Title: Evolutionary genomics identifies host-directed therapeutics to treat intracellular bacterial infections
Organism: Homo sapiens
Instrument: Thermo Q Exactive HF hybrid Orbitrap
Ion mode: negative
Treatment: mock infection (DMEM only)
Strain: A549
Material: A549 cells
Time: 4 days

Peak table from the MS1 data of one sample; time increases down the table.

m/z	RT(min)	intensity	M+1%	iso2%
829.6495	6.44	8.8e5	-	-
708.5223	6.44	3.9e5	57	-
677.5339	6.44	3.6e5	-	-
818.6519	6.44	2.6e5	-	-
316.1041	6.44	2.6e5	-	-
387.2754	6.44	2.6e5	-	-
1102.7208	6.44	1.8e5	-	-
856.6465	6.44	1.1e6	59	-
1512.1348	6.44	4.3e5	124	-
908.6414	6.44	1.9e5	-	-
745.5512	6.44	1.9e5	-	-
843.6661	6.45	1.5e6	54	15
803.6325	6.45	5.8e5	-	-
493.3589	6.45	3.3e5	-	-
810.4055	6.45	3.1e5	-	-
796.3885	6.45	3.0e5	62	-
338.1975	6.45	3.0e5	-	-
922.6565	6.45	2.7e5	-	-
1530.1377	6.45	2.0e5	-	-
756.5559	6.46	1.5e6	52	-
817.6480	6.46	7.3e5	-	-
1488.1370	6.46	4.1e5	91	-
1538.1522	6.46	3.6e5	91	-
878.6289	6.46	2.6e5	86	-
803.5942	6.47	8.9e5	-	-
826.3997	6.47	3.7e5	-	-
802.5699	6.47	3.1e5	-	-
678.3255	6.47	1.8e5	-	-
864.6147	6.47	1.8e5	-	-
223.0280	6.47	5.1e5	-	-
239.0595	6.47	3.3e5	-	-
746.5710	6.47	1.9e5	-	-
734.3720	6.48	1.1e6	37	-
748.3879	6.48	1.0e6	39	14
812.3838	6.48	2.9e5	-	-
1099.2714	6.48	2.2e5	90	92
1594.2033	6.48	2.1e5	85	48
758.5620	6.48	2.1e5	-	-
731.3724	6.48	1.7e5	-	-
1490.1510	6.49	3.8e5	59	-
1517.1668	6.49	2.4e5	40	-
1514.1523	6.50	5.4e5	94	-
606.3774	6.50	1.8e5	-	-
856.6668	6.52	1.0e6	31	-
928.6288	6.52	3.8e5	-	-
795.6346	6.52	2.6e5	-	-
852.6612	6.52	2.4e5	54	-
1540.1644	6.53	3.8e5	112	-
914.6124	6.53	3.6e5	-	-
439.3066	6.53	2.3e5	-	-
599.4905	6.53	2.1e5	-	-
849.5981	6.53	2.1e5	65	-
772.5884	6.53	7.5e5	67	-
1516.1633	6.53	3.5e5	-	-
301.7962	6.54	2.6e5	-	-
866.4665	6.54	2.4e5	53	-
1526.1528	6.54	1.9e5	53	-
822.5805	6.54	1.8e5	-	-
301.7885	6.55	5.5e5	-	-
852.4509	6.55	2.6e5	-	-
929.6316	6.55	2.4e5	-	-
850.6381	6.55	3.2e5	-	-
915.6156	6.55	2.0e5	-	-
675.5214	6.57	7.0e5	-	-
661.5059	6.58	4.1e5	51	27
808.3893	6.58	2.4e5	-	-
608.4905	6.58	3.9e5	39	-
657.5112	6.58	1.8e5	-	-
522.5258	6.59	2.5e5	45	-
658.5084	6.59	2.4e5	43	-
850.4370	6.59	2.0e5	-	-
636.5195	6.59	2.0e5	-	-
906.6603	6.59	2.0e5	-	-
611.4900	6.60	9.6e5	44	-
1538.1167	6.60	6.7e5	106	48
880.6447	6.60	4.8e5	-	-
866.6307	6.60	2.8e5	63	-
1481.9284	6.60	2.2e5	-	-
1497.1116	6.61	1.9e5	-	-
508.3760	6.61	1.9e5	-	-
1582.1786	6.61	5.9e5	117	-
850.5596	6.61	4.4e5	57	-
720.3363	6.61	2.1e5	-	-
1566.1818	6.62	2.4e5	-	-
836.5441	6.62	1.9e5	-	-
764.5609	6.63	1.2e6	-	-
1480.9273	6.63	2.2e5	-	-
1496.1062	6.63	2.0e5	-	-
585.5221	6.63	1.1e6	39	-
558.5027	6.63	3.0e5	41	31
266.1514	6.63	1.9e5	-	-
818.6296	6.64	1.1e6	57	17
820.5889	6.64	4.4e5	-	-
581.3730	6.64	2.4e5	-	-
830.6310	6.65	1.6e6	42	-
701.5373	6.65	1.5e6	-	-
311.1688	6.65	7.9e5	18	-
765.5644	6.65	6.1e5	-	-
1163.7512	6.65	6.0e5	57	-
714.3023	6.65	4.5e5	38	-
1277.8458	6.65	3.5e5	77	39
839.6299	6.65	2.9e5	-	-
1532.1615	6.65	2.6e5	89	-
1567.1862	6.65	2.3e5	96	-
673.4827	6.65	2.0e5	-	-
629.4778	6.65	1.8e5	-	-
600.5142	6.66	1.5e6	37	33
634.5060	6.66	1.1e6	36	-
884.6383	6.66	1.0e6	59	-
882.6633	6.66	9.9e5	60	-
265.1480	6.66	9.1e5	-	-
687.5213	6.66	8.6e5	58	25
816.6147	6.66	7.7e5	-	-
297.1530	6.66	3.0e5	-	-
1590.1768	6.66	2.9e5	106	69
798.6008	6.66	2.7e5	-	-
940.6274	6.66	2.4e5	-	-
922.6562	6.66	2.0e5	-	-
331.2661	6.66	1.9e5	-	-
898.6562	6.66	1.7e6	52	15
855.6253	6.66	1.1e6	-	-
724.3313	6.66	1.0e6	38	11
607.5432	6.66	9.9e5	32	-
325.1843	6.66	8.1e5	17	-
564.5364	6.66	6.7e5	-	-
896.6408	6.66	5.2e5	53	-
1559.1822	6.66	5.0e5	74	-
339.1999	6.66	4.6e5	21	-
684.5226	6.66	4.5e5	62	-
1542.1799	6.66	3.8e5	88	42
721.3325	6.66	3.7e5	42	-
309.1736	6.66	3.0e5	-	-
821.5913	6.66	2.9e5	-	-
881.6448	6.66	2.9e5	-	-
628.4813	6.66	2.7e5	-	-
353.2002	6.66	2.6e5	-	-
852.6607	6.66	2.3e5	-	-
598.5176	6.66	2.0e5	-	-
855.6658	6.67	1.5e6	-	-
1310.0974	6.67	4.7e5	75	41
678.5313	6.67	2.4e5	-	-
1464.1016	6.67	2.3e5	83	-
1522.1208	6.68	4.4e5	88	-
840.6151	6.70	9.9e5	56	-
367.3579	6.70	3.5e5	-	-
894.6247	6.70	1.8e5	-	-
854.6301	6.71	1.6e6	-	-
1555.2149	6.71	3.9e5	112	80
1506.1308	6.71	2.0e5	-	-
1498.1223	6.72	1.4e6	87	53
488.3781	6.72	8.9e5	34	-
812.3839	6.72	7.7e5	42	17
608.5649	6.72	4.6e5	42	-
1512.0995	6.72	3.8e5	-	-
829.6451	6.72	3.5e5	-	-
1540.1611	6.72	2.8e5	-	-
734.3718	6.72	2.7e5	46	-
745.4583	6.72	2.5e5	-	-
745.9295	6.72	1.9e5	-	-
835.5690	6.72	1.8e5	-	-
402.0061	6.72	1.8e5	-	-
826.3988	6.72	9.2e5	44	14
666.3643	6.72	6.3e5	41	-
416.0220	6.72	3.3e5	-	-
594.5475	6.72	3.3e5	-	-
929.6085	6.72	2.5e5	61	-
750.2801	6.72	1.9e5	-	-
744.8828	6.72	1.9e5	-	-
1077.8335	6.72	1.9e5	-	-
738.8971	6.72	1.8e5	-	-
807.5510	6.73	4.0e5	-	-
809.3850	6.73	3.6e5	-	-
1585.1952	6.73	1.9e5	-	-
684.4328	6.73	1.8e5	-	-
826.5602	6.74	9.8e5	55	21
1513.1040	6.74	3.3e5	72	-
813.5471	6.74	3.0e5	-	-
1518.1414	6.74	2.9e5	-	-
1460.1070	6.74	2.3e5	-	-
1524.1367	6.74	3.7e5	-	-
1544.2145	6.75	3.0e5	45	-
650.5736	6.75	2.6e5	52	-
1076.8310	6.75	2.3e5	-	-
1516.1340	6.76	5.0e5	87	-
812.5442	6.76	5.0e5	-	-
256.0830	6.76	2.2e5	-	-
445.3540	6.76	2.2e5	-	-
808.5538	6.76	1.9e5	-	-
782.5713	6.77	1.2e6	49	16
843.6650	6.77	1.4e6	63	16
748.3667	6.77	6.5e5	38	-
1525.1403	6.77	3.2e5	59	-
831.6664	6.77	2.4e5	-	-
840.6600	6.77	2.1e5	-	-
796.3888	6.78	9.4e5	39	12
810.4052	6.78	8.2e5	39	-
654.4969	6.78	5.0e5	44	-
627.4769	6.78	3.5e5	-	-
793.3901	6.78	2.7e5	-	-
465.3257	6.78	2.0e5	-	-
804.6163	6.79	1.0e6	54	-
790.5982	6.79	8.0e5	49	-
889.7030	6.79	4.2e5	49	-
409.4051	6.80	4.6e5	35	-
875.6883	6.80	2.5e5	59	-
869.6424	6.80	5.1e5	-	-
1516.1565	6.80	2.4e5	-	-
911.6595	6.80	1.8e5	-	-
740.5615	6.81	1.2e6	46	-
883.6628	6.81	4.7e5	-	-
866.6746	6.81	3.6e5	64	-
861.6429	6.81	3.5e5	-	-
852.5755	6.81	2.6e5	-	-
839.6298	6.81	2.2e5	-	-
907.6623	6.81	1.9e5	-	-
868.6461	6.82	5.6e5	-	-
680.5125	6.82	3.2e5	65	-
664.5251	6.82	3.1e5	-	-
906.6613	6.82	2.0e5	-	-
813.6144	6.82	6.2e5	65	-
924.6735	6.82	4.5e5	59	-
732.5565	6.83	3.3e5	48	-
912.6316	6.83	2.9e5	66	-
1542.1817	6.83	2.9e5	-	-
898.6132	6.84	2.8e5	55	-
634.6235	6.84	2.2e5	-	-
633.6202	6.85	3.1e5	-	-
1103.7334	6.85	2.3e5	86	47
847.6179	6.85	3.2e5	-	-
1578.2393	6.85	2.8e5	81	58
338.1975	6.85	2.7e5	-	-
669.5113	6.86	8.4e5	41	12
781.5953	6.86	5.8e5	25	-
1524.1713	6.86	5.1e5	103	-
883.6944	6.86	2.2e5	-	-
869.6815	6.86	1.8e5	-	-
683.5269	6.87	1.1e6	50	12
678.5422	6.87	5.3e5	-	-
802.5762	6.88	6.6e5	68	-
824.4198	6.88	1.9e5	-	-
1550.1798	6.88	1.8e5	99	-
789.6140	6.88	1.0e6	-	-
666.5115	6.88	3.5e5	50	-
840.4150	6.88	3.4e5	-	-
843.6643	6.88	3.3e5	-	-
835.5689	6.88	3.1e5	-	-
815.5612	6.88	2.7e5	-	-
854.4308	6.88	2.6e5	42	-
874.6169	6.88	2.5e5	54	-
1518.1830	6.88	2.2e5	83	-
1500.1750	6.89	7.2e5	105	54
874.6757	6.89	3.0e5	-	-
612.5598	6.89	2.3e5	-	-
838.4354	6.89	2.1e5	-	-
918.3043	6.90	5.1e5	32	-
734.3724	6.90	2.1e5	-	-
732.5929	6.90	2.1e5	-	-
784.3525	6.90	2.0e5	-	-
861.6758	6.91	1.1e6	50	17
834.5661	6.91	6.3e5	-	-
847.6614	6.91	5.8e5	55	-
790.6183	6.91	5.3e5	-	-
1494.9421	6.91	5.1e5	92	-
886.6564	6.91	4.4e5	-	-
758.4284	6.91	3.4e5	58	-
695.5263	6.91	2.7e5	-	-
937.6134	6.91	2.6e5	-	-
1129.7478	6.91	2.5e5	86	27
724.5368	6.91	2.4e5	50	-
904.2876	6.91	2.4e5	-	-
652.5644	6.91	2.2e5	-	-
1317.1203	6.91	2.1e5	112	48
1552.2032	6.91	1.9e5	-	-
1084.8366	6.91	1.8e5	-	-
599.5298	6.91	6.4e5	41	36
1506.1266	6.91	6.0e5	95	60
782.5700	6.91	4.9e5	43	-
563.5524	6.91	3.6e5	36	-
820.5494	6.91	2.8e5	-	-
629.5489	6.91	2.8e5	47	-
798.3685	6.91	2.5e5	61	-
602.5298	6.91	1.8e5	-	-
301.7865	6.92	3.3e5	-	-
709.5420	6.92	3.0e5	56	-
910.6556	6.92	2.9e5	-	-
713.5382	6.92	2.2e5	-	-
1526.1894	6.93	9.0e5	83	39
647.5864	6.93	3.6e5	46	-
723.5375	6.93	3.0e5	-	-
608.5656	6.93	1.8e5	-	-
780.3939	6.93	1.8e5	-	-
1192.7949	6.94	1.0e6	67	-
1178.7789	6.94	3.4e5	82	-
1291.8622	6.95	6.9e5	77	29
1544.1967	6.95	1.8e5	92	-
809.6012	6.96	1.9e5	-	-
1166.7780	6.96	3.6e5	63	26
820.6363	6.97	1.4e6	26	-
900.6316	6.97	6.0e5	60	15
914.6500	6.97	5.7e5	61	23
858.6223	6.97	4.8e5	60	-
1592.2569	6.97	2.2e5	90	43
815.6300	6.98	1.1e6	-	-
950.6880	6.98	3.3e5	68	-
846.6093	6.98	3.2e5	-	-
808.5967	6.98	2.7e5	-	-
758.6076	6.98	2.1e5	60	-
936.6721	6.98	2.1e5	69	-
685.5424	6.99	6.5e5	67	22
835.6184	6.99	4.2e5	63	-
883.6605	6.99	3.0e5	-	-
688.5171	6.99	3.3e5	-	-
671.5268	6.99	3.3e5	57	-
661.4981	6.99	3.3e5	-	-
894.6606	6.99	2.4e5	74	-
796.3897	6.99	2.3e5	61	-
668.5285	6.99	2.1e5	49	-
873.6741	7.00	8.0e5	57	-
870.6687	7.00	6.7e5	-	-
868.6463	7.00	4.3e5	-	-
223.0280	7.00	3.8e5	-	-
908.6780	7.00	3.2e5	55	-
239.0596	7.00	3.0e5	-	-
699.5899	7.00	1.9e5	41	-
1502.1908	7.01	5.7e5	97	45
1029.7190	7.01	2.0e5	-	-
887.6889	7.02	1.6e6	47	15
882.6617	7.02	6.0e5	-	-
810.4049	7.02	2.4e5	43	-
508.3497	7.02	2.3e5	45	-
367.2440	7.02	2.1e5	-	-
813.5403	7.02	1.8e5	-	-
810.5650	7.02	1.1e6	47	10
791.5569	7.02	3.4e5	42	-
823.6079	7.02	3.3e5	-	-
1557.2376	7.02	2.4e5	70	39
1484.1439	7.02	2.2e5	100	51
641.5493	7.02	2.2e5	38	-
711.5583	7.02	1.8e5	49	-
796.5501	7.03	3.8e5	50	-
841.6456	7.03	2.6e5	-	-
394.2630	7.03	2.6e5	-	-
758.5717	7.04	1.2e6	48	15
1458.1277	7.04	8.4e5	89	43
1529.2111	7.04	3.4e5	66	26
705.5801	7.04	2.8e5	57	29
1526.1533	7.04	2.2e5	82	-
671.5590	7.05	2.5e5	46	-
1191.7833	7.05	2.5e5	-	-
1060.8368	7.05	3.0e5	60	42
847.6474	7.05	2.5e5	-	-
1541.2365	7.06	1.6e6	90	52
662.5017	7.06	2.8e5	-	-
785.5914	7.06	2.2e5	-	-
766.5767	7.07	1.4e6	49	-
886.7011	7.07	3.5e5	-	-
913.6139	7.07	3.2e5	56	-
688.5887	7.07	3.0e5	-	-
702.6048	7.07	2.4e5	64	-
764.3983	7.07	1.9e5	-	-
659.5269	7.08	1.5e6	59	23
645.5111	7.08	1.1e6	41	-
727.5534	7.08	3.6e5	-	-
713.5371	7.08	3.4e5	61	-
843.6619	7.08	1.9e5	-	-
804.5927	7.09	1.1e6	55	-
642.5117	7.09	3.1e5	54	-
786.5020	7.09	2.2e5	-	-
941.6861	7.09	1.9e5	-	-
1055.7339	7.10	6.6e5	61	34
705.5632	7.10	5.3e5	-	-
1030.7316	7.10	1.9e5	-	-
677.5373	7.11	1.4e6	46	-
663.5221	7.11	9.8e5	38	-
685.5424	7.11	7.6e5	-	-
939.6807	7.11	7.4e5	-	-
671.5271	7.11	5.6e5	55	-
668.5264	7.11	2.3e5	-	-
676.5896	7.11	2.1e5	57	-
953.6960	7.12	7.5e5	57	-
686.5404	7.12	6.9e5	-	-
829.6651	7.12	4.2e5	-	-
848.6879	7.12	3.7e5	-	-
690.6049	7.12	3.4e5	43	-
707.6039	7.12	2.7e5	36	-
834.6704	7.12	2.2e5	-	-
706.5664	7.12	1.9e5	-	-
824.4207	7.12	1.8e5	-	-
660.5944	7.13	5.6e5	-	-
1567.2535	7.13	3.8e5	73	-
529.2314	7.13	1.9e5	-	-
680.5845	7.13	3.8e5	-	-
634.5787	7.13	3.7e5	46	-
704.5584	7.14	1.0e6	-	-
848.6438	7.14	8.9e5	61	19
702.3817	7.14	8.5e5	36	-
828.6620	7.14	7.2e5	-	-
720.6164	7.14	7.0e5	53	-
301.7937	7.14	5.4e5	-	-
706.6002	7.14	4.9e5	-	-
